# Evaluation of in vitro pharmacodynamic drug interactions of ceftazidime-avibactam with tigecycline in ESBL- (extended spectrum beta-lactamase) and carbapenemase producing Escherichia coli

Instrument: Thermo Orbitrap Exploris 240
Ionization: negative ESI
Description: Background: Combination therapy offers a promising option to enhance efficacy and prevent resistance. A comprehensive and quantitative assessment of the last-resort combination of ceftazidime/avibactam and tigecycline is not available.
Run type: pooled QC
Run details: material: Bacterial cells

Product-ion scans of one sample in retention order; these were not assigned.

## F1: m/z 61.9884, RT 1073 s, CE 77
61.9885|100;
45.9935|6

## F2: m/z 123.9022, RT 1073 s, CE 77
123.9023|100;
94.0301|5;
90.2550|3;
47.5751|3;
47.2730|2;
41.0145|3

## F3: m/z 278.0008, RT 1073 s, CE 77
181.2180|57;
155.8927|50;
131.5891|54;
114.8276|50;
111.2598|55;
78.2930|52;
77.4750|50;
70.5219|49;
61.9885|100

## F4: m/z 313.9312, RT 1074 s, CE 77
215.7458|9;
155.3939|9;
83.6990|8;
78.5479|9;
61.9884|100

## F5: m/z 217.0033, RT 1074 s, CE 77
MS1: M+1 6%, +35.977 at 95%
174.9925|32;
116.9347|14;
97.1005|13;
59.0140|100

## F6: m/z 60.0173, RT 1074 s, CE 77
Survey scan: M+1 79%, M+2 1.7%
60.0173|100;
59.0140|1

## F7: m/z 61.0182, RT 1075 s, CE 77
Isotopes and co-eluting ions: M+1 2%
61.0182|100;
47.9316|1

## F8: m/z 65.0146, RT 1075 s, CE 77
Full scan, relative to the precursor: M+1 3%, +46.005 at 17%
65.0147|100;
47.7755|3

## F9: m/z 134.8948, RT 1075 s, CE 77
134.8948|100;
107.0498|5;
99.9263|11;
72.9467|4;
43.0363|5

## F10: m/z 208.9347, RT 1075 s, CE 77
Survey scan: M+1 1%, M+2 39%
143.8678|100;
101.7078|78;
91.9688|94;
64.9842|97

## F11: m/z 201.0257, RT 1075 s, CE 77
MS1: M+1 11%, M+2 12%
201.0254|7;
157.0362|5;
139.3247|5;
132.8091|4;
77.7635|4;
59.0139|100

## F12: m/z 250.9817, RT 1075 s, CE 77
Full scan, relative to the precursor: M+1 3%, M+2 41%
224.7594|83;
189.4001|88;
123.6690|86;
110.7405|100;
68.7366|95;
51.0056|91

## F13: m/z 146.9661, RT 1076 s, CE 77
96.6349|4;
92.6032|5;
84.8169|5;
61.9885|100;
57.9760|6;
55.8390|4;
46.4244|5;
45.9936|8;
44.8548|4;
42.5941|4;
42.5088|4;
41.4380|4

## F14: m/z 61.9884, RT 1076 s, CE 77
61.9885|100;
45.9935|6

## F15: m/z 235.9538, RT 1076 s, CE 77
196.8692|49;
105.9413|43;
85.9100|43;
81.0040|42;
59.0142|100

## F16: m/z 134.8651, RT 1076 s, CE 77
134.8656|100;
99.9260|10;
45.0120|3

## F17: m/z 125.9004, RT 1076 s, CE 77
125.9001|100;
106.8293|3;
102.7412|4;
82.9071|4;
49.5872|3;
45.1063|4;
40.7875|4

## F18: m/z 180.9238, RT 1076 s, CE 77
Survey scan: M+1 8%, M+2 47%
139.5584|26;
124.2029|25;
92.9870|25;
92.9784|25;
83.0253|100;
75.2703|28;
71.1540|30;
44.8116|24

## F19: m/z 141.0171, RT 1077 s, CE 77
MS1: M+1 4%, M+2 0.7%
141.0181|1;
59.0139|100;
56.9692|1;
55.9919|1

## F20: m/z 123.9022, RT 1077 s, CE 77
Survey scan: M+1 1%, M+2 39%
123.9023|100;
94.4482|3;
94.0302|4

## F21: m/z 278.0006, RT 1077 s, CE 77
215.2905|87;
204.6942|84;
113.0653|79;
77.6234|100;
68.5503|79

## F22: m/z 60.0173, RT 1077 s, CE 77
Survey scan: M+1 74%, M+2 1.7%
60.0173|100

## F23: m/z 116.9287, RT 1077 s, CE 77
116.9286|100;
99.9260|37;
91.7031|1;
73.0295|2;
44.5559|1

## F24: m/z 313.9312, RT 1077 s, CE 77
118.9446|10;
62.9366|10;
62.2665|9;
61.9885|100

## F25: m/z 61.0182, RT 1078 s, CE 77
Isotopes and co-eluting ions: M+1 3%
61.0182|100

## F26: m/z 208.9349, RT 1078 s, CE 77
200.7486|88;
123.2790|98;
116.8357|95;
84.3559|100;
55.5119|84;
51.2465|83;
50.8738|85;
50.0109|82;
47.3903|94

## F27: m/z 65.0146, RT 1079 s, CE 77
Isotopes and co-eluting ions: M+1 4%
65.0146|100;
50.9066|2

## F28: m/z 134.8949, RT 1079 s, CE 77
134.8948|100;
106.9372|5;
99.9261|11;
42.0478|4

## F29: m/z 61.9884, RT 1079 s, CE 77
61.9885|100;
45.9935|6

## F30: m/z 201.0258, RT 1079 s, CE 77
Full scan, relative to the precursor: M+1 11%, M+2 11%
175.1143|5;
61.5436|5;
59.0139|100

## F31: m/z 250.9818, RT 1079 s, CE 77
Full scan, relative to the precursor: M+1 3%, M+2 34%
211.1909|100;
181.2544|80;
102.3722|70;
101.7446|69;
56.1720|64;
54.2797|71

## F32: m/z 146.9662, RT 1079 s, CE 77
136.8594|4;
61.9885|100;
57.9757|6;
45.9939|5

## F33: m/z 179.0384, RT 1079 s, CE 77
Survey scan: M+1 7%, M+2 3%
80.2835|97;
63.3079|100;
60.1129|83

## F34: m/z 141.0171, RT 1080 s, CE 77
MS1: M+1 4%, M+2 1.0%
73.0964|1;
59.0139|100

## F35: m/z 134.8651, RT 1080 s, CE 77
134.8657|100;
109.9243|3;
99.9257|9;
89.0269|3

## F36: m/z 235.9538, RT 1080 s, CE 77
184.6824|90;
102.3034|100;
65.9274|97

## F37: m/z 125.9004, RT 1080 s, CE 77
125.9001|100;
117.8040|3;
67.0993|3;
55.6936|3;
44.3290|3

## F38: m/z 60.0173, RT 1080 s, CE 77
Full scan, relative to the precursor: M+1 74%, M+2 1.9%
60.0173|100

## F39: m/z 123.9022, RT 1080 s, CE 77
123.9023|100;
46.7105|2;
44.7834|2;
42.7231|2;
41.0145|3

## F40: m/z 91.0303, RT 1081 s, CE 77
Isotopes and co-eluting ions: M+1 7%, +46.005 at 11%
91.0304|100;
50.0037|48

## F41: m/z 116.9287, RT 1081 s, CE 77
116.9287|100;
99.9260|36;
73.0298|1

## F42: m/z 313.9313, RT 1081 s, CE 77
224.1262|7;
132.1895|7;
66.5499|9;
61.9884|100;
51.3606|8

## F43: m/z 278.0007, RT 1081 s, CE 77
239.4220|100;
109.3386|82;
85.4968|88;
72.9003|98;
66.3829|87;
64.2196|81

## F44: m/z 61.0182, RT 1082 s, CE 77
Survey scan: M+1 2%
61.0182|100;
60.9933|1

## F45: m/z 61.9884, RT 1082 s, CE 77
61.9885|100;
45.9935|6

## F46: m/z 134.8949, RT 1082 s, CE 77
134.8946|100;
99.9261|17;
87.0446|4;
62.0452|4

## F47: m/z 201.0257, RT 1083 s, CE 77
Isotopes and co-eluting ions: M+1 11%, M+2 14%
172.9942|6;
137.7883|7;
131.9983|6;
90.3494|6;
78.5018|7;
76.6079|6;
62.6735|6;
59.0140|100;
56.4388|6

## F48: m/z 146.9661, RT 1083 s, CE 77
102.8750|4;
98.0235|4;
96.8934|4;
89.8896|4;
61.9885|100;
57.9759|8;
57.0424|4

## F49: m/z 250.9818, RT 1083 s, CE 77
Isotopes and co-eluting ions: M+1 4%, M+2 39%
203.1633|84;
183.4038|100;
148.6986|83;
147.0820|82;
91.7286|77;
90.1538|95;
81.8462|76;
58.6418|87;
56.8693|89

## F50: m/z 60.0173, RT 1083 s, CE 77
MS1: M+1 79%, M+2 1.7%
60.0173|100;
59.0139|1

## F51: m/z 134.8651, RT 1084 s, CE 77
134.8658|100;
99.9262|9;
41.0526|2

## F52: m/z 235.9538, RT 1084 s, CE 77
223.9892|87;
187.0382|99;
78.1927|89;
60.1766|86;
57.4647|100

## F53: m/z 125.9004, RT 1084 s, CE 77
125.9000|100;
95.1293|3;
85.2662|4;
84.2905|3;
80.4098|3

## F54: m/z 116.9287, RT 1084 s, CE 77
116.9287|100;
105.5409|1;
101.5124|1;
99.9260|41;
63.4551|1;
62.1767|1;
51.0596|1

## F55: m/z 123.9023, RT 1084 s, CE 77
123.9023|100;
110.0414|3;
94.0295|4;
84.9256|2;
41.0146|3

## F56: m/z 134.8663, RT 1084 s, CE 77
134.8657|100;
99.9262|10;
64.9420|2

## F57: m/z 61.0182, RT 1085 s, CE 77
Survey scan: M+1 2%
61.0182|100;
60.9931|1

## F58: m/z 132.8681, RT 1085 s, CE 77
132.8681|100;
115.0041|21;
72.9933|3;
71.0139|9

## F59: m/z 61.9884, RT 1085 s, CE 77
61.9885|100;
45.9935|6

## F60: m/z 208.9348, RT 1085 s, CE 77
166.6222|73;
98.5267|77;
76.4914|72;
65.1858|74;
62.3327|100;
51.4566|83;
46.8734|79
